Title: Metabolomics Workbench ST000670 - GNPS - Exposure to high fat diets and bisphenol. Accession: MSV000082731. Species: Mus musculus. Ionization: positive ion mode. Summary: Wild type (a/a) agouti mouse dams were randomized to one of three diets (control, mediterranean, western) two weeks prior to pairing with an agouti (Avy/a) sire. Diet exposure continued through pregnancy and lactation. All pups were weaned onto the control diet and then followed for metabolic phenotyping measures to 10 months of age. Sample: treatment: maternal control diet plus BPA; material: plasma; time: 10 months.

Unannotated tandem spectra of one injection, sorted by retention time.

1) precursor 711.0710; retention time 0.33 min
338.030 | 100
336.033 | 51
340.027 | 36
444.030 | 36
446.027 | 25
497.029 | 18
285.029 | 17
499.026 | 17
177.032 | 15
391.030 | 13
283.032 | 11
179.029 | 10
442.031 | 10
393.027 | 7
389.033 | 5
658.026 | 4
287.026 | 4
605.026 | 3
495.032 | 3
552.027 | 2

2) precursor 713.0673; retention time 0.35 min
338.050 | 100
340.047 | 83
446.054 | 52
499.056 | 33
444.057 | 32
336.053 | 31
448.050 | 22
285.046 | 22
501.052 | 21
713.065 | 19
393.050 | 18
342.044 | 17
179.040 | 16
391.053 | 15
177.043 | 14
497.059 | 13
287.043 | 12
283.049 | 9
660.063 | 6
552.060 | 5
395.047 | 5
607.060 | 5
553.059 | 4
442.059 | 4
181.037 | 3
605.062 | 3
389.056 | 3
554.057 | 2
551.062 | 2
658.064 | 2

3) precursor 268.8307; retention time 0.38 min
186.994 | 100
104.992 | 63
112.895 | 42
268.832 | 8
123.002 | 2

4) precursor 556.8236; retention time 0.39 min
294.872 | 100
458.878 | 38
114.893 | 23
136.940 | 22
292.875 | 16
302.945 | 15
278.899 | 15
318.919 | 15
474.852 | 15
300.946 | 14
218.942 | 14
220.941 | 13
400.919 | 9
138.939 | 9
112.895 | 9
316.919 | 8
456.882 | 7
376.874 | 6
392.908 | 5
276.904 | 5
376.929 | 4
234.916 | 4
236.915 | 3
294.926 | 3
392.849 | 3
310.846 | 3
360.733 | 2
398.924 | 2
212.869 | 2
497.041 | 2

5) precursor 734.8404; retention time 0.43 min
734.836 | 100
318.919 | 76
498.899 | 75
316.922 | 74
292.875 | 71
580.903 | 62
596.875 | 56
456.878 | 52
554.854 | 47
218.939 | 46
136.939 | 44
578.905 | 41
276.902 | 37
472.852 | 35
464.963 | 34
234.915 | 34
514.870 | 33
236.919 | 32
332.893 | 31
636.855 | 28
480.923 | 27
400.921 | 26
678.880 | 25
570.843 | 25
496.915 | 23
596.848 | 22
300.947 | 22
694.862 | 21
554.875 | 20
334.892 | 19
538.878 | 19
112.895 | 19
374.878 | 18
594.882 | 17
694.841 | 17
340.876 | 17

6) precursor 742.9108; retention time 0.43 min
742.908 | 100
562.933 | 88
316.919 | 61
300.946 | 59
480.923 | 53
464.954 | 39
136.938 | 39
218.943 | 38
292.876 | 33
578.904 | 33
554.861 | 30
398.923 | 28
734.839 | 27
694.850 | 26
456.880 | 19
546.953 | 18
570.835 | 17
234.915 | 17
472.850 | 16
496.902 | 16
644.928 | 16
660.913 | 15
382.953 | 15
580.898 | 14
636.881 | 14
735.161 | 13
276.901 | 12
414.900 | 11
464.781 | 10
400.916 | 10
735.132 | 8
538.884 | 8
694.969 | 8
678.892 | 8
438.865 | 8
318.923 | 7

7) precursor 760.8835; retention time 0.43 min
300.947 | 100
742.911 | 78
562.932 | 74
760.885 | 73
316.920 | 67
480.924 | 66
578.905 | 65
218.943 | 44
580.903 | 44
136.939 | 36
498.894 | 35
644.947 | 33
400.918 | 29
464.948 | 28
292.878 | 26
482.925 | 26
644.767 | 24
660.909 | 23
398.921 | 22
734.856 | 21
496.900 | 20
743.150 | 18
318.921 | 18
564.917 | 17
416.897 | 17
700.824 | 16
694.854 | 16
382.947 | 15
662.832 | 15
662.898 | 15
234.916 | 14
302.949 | 14
602.865 | 14
554.857 | 14
546.958 | 14
734.887 | 13

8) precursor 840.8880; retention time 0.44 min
562.928 | 100
480.929 | 98
840.881 | 97
660.904 | 64
742.901 | 59
300.946 | 56
398.924 | 54
578.905 | 52
580.894 | 51
464.953 | 50
316.917 | 49
760.881 | 45
318.920 | 41
644.913 | 38
382.949 | 34
498.903 | 31
483.074 | 30
292.875 | 29
760.913 | 29
324.908 | 27
218.944 | 27
760.847 | 26
594.879 | 24
414.900 | 24
332.897 | 24
136.937 | 24
734.823 | 24
400.918 | 21
294.871 | 21
302.943 | 20
578.937 | 20
662.899 | 19
340.881 | 18
562.964 | 18
466.907 | 16
176.871 | 16

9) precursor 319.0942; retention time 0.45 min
319.093 | 100
138.937 | 28
218.942 | 28
136.939 | 24
220.942 | 11
234.917 | 10
316.919 | 10
274.912 | 7
300.948 | 6
94.931 | 6
317.049 | 5
160.900 | 5
236.918 | 3
256.976 | 2
317.092 | 2
317.142 | 2
241.010 | 1
176.874 | 1
316.011 | 1
301.181 | 1
256.969 | 1
176.934 | 1
317.077 | 1
166.949 | 1
216.972 | 1
317.127 | 1

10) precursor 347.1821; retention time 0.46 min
347.181 | 100
337.103 | 53
319.093 | 36
166.949 | 10
329.210 | 7
303.026 | 6
303.036 | 4
337.141 | 4
160.899 | 4
316.934 | 3
100.097 | 3
138.968 | 3
337.173 | 3
121.063 | 3
175.109 | 3
286.943 | 2
121.103 | 2
94.931 | 2
138.936 | 2
97.063 | 2
336.884 | 2
337.050 | 2
337.150 | 2
336.027 | 2
144.929 | 2
120.925 | 2
265.062 | 2
182.962 | 1
319.124 | 1
176.874 | 1
145.098 | 1
131.083 | 1

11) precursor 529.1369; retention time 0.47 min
529.139 | 100
513.125 | 82
425.136 | 45
513.163 | 17
453.183 | 9
470.935 | 3
437.200 | 3
437.125 | 3
332.899 | 3
136.940 | 3
234.913 | 2
176.881 | 2
160.898 | 2
273.108 | 2
437.142 | 2

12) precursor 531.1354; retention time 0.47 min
529.139 | 100
531.132 | 95
513.125 | 38
425.135 | 30
513.163 | 11
529.097 | 4
529.187 | 4
284.974 | 3
372.824 | 2
223.029 | 2
332.915 | 2
453.182 | 2
437.148 | 2
437.162 | 2

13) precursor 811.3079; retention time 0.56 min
605.125 | 100
425.135 | 82
453.166 | 27
811.309 | 10
455.170 | 4
343.259 | 3
605.425 | 3
415.212 | 3
433.242 | 2

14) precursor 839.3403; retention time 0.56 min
453.169 | 100
425.137 | 27
839.342 | 13

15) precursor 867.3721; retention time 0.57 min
453.168 | 100
867.372 | 23
454.558 | 17
454.724 | 8
454.060 | 8
454.883 | 6
454.247 | 6
454.383 | 6
454.413 | 5
455.060 | 5
451.725 | 4

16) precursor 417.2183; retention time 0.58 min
415.211 | 100
119.085 | 61
417.215 | 30
120.088 | 22
135.080 | 9
121.091 | 7
133.066 | 4
397.202 | 3
117.070 | 2
281.140 | 2

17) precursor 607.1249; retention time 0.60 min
502.315 | 100
607.122 | 24
473.255 | 4
415.211 | 4

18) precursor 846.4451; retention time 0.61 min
415.210 | 100
432.236 | 43
846.441 | 25
119.085 | 13
281.138 | 10
135.080 | 5
295.117 | 2
397.200 | 2

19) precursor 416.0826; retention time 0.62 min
119.086 | 100
120.089 | 54
135.081 | 6
136.084 | 4
117.071 | 2

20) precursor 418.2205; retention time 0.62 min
416.216 | 100
119.085 | 20
120.089 | 17
135.080 | 5
415.210 | 5
136.084 | 4
121.092 | 3
133.063 | 2
296.121 | 2
282.145 | 2
118.073 | 2

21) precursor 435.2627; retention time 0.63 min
418.220 | 100
119.086 | 45
416.215 | 41
120.089 | 38
136.084 | 20
135.080 | 15
121.092 | 12
229.004 | 7
137.085 | 7
284.147 | 7
283.142 | 6
417.219 | 5
282.142 | 4
183.043 | 4
298.122 | 3
400.217 | 3
107.088 | 3
148.067 | 3
138.085 | 2
416.888 | 2

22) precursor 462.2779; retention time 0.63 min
437.196 | 100
416.216 | 80
462.278 | 59
119.085 | 33
417.222 | 31
120.089 | 21
135.080 | 14
282.142 | 11
281.137 | 9
136.084 | 9
415.217 | 6
121.091 | 4
459.805 | 4
444.205 | 4
296.121 | 3

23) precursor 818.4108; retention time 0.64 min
453.167 | 100
415.213 | 39
432.239 | 20
535.165 | 8
516.329 | 7
119.086 | 7
387.186 | 6
437.197 | 5
404.212 | 3
514.317 | 3
535.331 | 3
135.079 | 2

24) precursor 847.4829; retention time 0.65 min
415.212 | 100
416.217 | 92
433.244 | 36
432.240 | 35
119.086 | 13
281.139 | 7
135.080 | 4
120.089 | 4
282.143 | 3

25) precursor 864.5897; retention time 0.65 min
416.216 | 100
415.213 | 99
119.085 | 17
281.139 | 14
432.237 | 8
135.081 | 7
282.142 | 7
433.242 | 7
847.446 | 4
120.089 | 4
295.120 | 4

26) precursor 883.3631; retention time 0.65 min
453.167 | 100
415.212 | 38
416.216 | 35
469.164 | 20
437.193 | 7
469.219 | 5
847.447 | 4
432.240 | 4
281.138 | 3
454.170 | 2

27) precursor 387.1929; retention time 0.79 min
331.130 | 100
387.192 | 93
370.186 | 56
314.123 | 47
175.014 | 42
313.121 | 16
275.069 | 10
231.077 | 6
227.047 | 4
83.049 | 4
258.062 | 4
257.054 | 3

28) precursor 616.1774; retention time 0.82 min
616.177 | 100
473.265 | 16
557.163 | 15
498.148 | 2
473.150 | 1
473.333 | 1
614.208 | 1

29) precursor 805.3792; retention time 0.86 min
437.194 | 100
453.168 | 26
805.368 | 19
391.164 | 7

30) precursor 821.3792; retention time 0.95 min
437.192 | 100
449.149 | 93
407.183 | 77
453.168 | 59
393.086 | 42
821.376 | 30
423.156 | 18
337.024 | 14
522.232 | 9
407.128 | 6
260.991 | 6
509.208 | 6
466.178 | 3

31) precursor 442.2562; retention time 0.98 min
442.260 | 100
423.158 | 67
119.085 | 39
397.201 | 35
263.128 | 28
135.080 | 7
406.162 | 5
425.311 | 4
247.134 | 4
414.227 | 3
350.104 | 3
423.211 | 3
346.021 | 3
199.114 | 2
133.064 | 2
129.052 | 1
217.120 | 1

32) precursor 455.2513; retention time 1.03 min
453.168 | 100
455.253 | 19
59.062 | 8

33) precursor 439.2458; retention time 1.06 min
372.311 | 100
119.085 | 12
321.240 | 6
313.236 | 6
372.217 | 5
261.124 | 4
355.101 | 4
211.208 | 3
133.066 | 3
378.924 | 3
261.102 | 2

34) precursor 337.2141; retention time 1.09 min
337.214 | 100
149.023 | 47
59.063 | 26
133.065 | 25
313.149 | 19
159.116 | 13
187.112 | 12
187.133 | 8
119.084 | 8
236.109 | 4
254.097 | 2
205.085 | 2

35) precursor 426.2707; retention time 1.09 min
397.203 | 100
263.127 | 29
207.099 | 27
135.081 | 15
313.120 | 8
426.277 | 8
397.289 | 6
171.115 | 6
133.064 | 5
219.138 | 3
145.097 | 3
161.094 | 3
175.112 | 3
199.114 | 3
59.060 | 3
263.158 | 3
386.193 | 2
88.113 | 2
157.099 | 2

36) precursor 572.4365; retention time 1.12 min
568.340 | 100
184.073 | 74
572.437 | 29
550.331 | 6
555.413 | 4
124.999 | 3
415.254 | 2

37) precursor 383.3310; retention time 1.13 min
149.023 | 100
383.332 | 22
274.273 | 11
279.159 | 11
279.092 | 7
219.056 | 5
301.140 | 5
195.015 | 4
133.070 | 4
205.086 | 4
167.035 | 3
121.028 | 3

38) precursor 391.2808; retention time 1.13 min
149.023 | 100
383.331 | 59
301.141 | 24
167.033 | 18
279.094 | 15
274.276 | 15
279.158 | 12
260.975 | 12
305.064 | 10
383.260 | 10
383.355 | 8
391.281 | 7
209.078 | 5
231.099 | 5
219.057 | 5
340.999 | 5
191.074 | 5
71.087 | 4
159.116 | 4
274.292 | 3
209.100 | 2

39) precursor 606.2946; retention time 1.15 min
606.294 | 100
590.319 | 75
531.247 | 46
547.220 | 28
544.338 | 10
407.256 | 7
385.276 | 4
162.955 | 4
146.981 | 3
184.074 | 2
104.107 | 2

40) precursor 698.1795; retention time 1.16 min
606.296 | 100
656.167 | 56
547.223 | 33
590.319 | 28
698.180 | 19
531.248 | 17
594.171 | 7
521.136 | 7
544.335 | 6
407.255 | 3
638.154 | 3
498.150 | 2
385.272 | 2
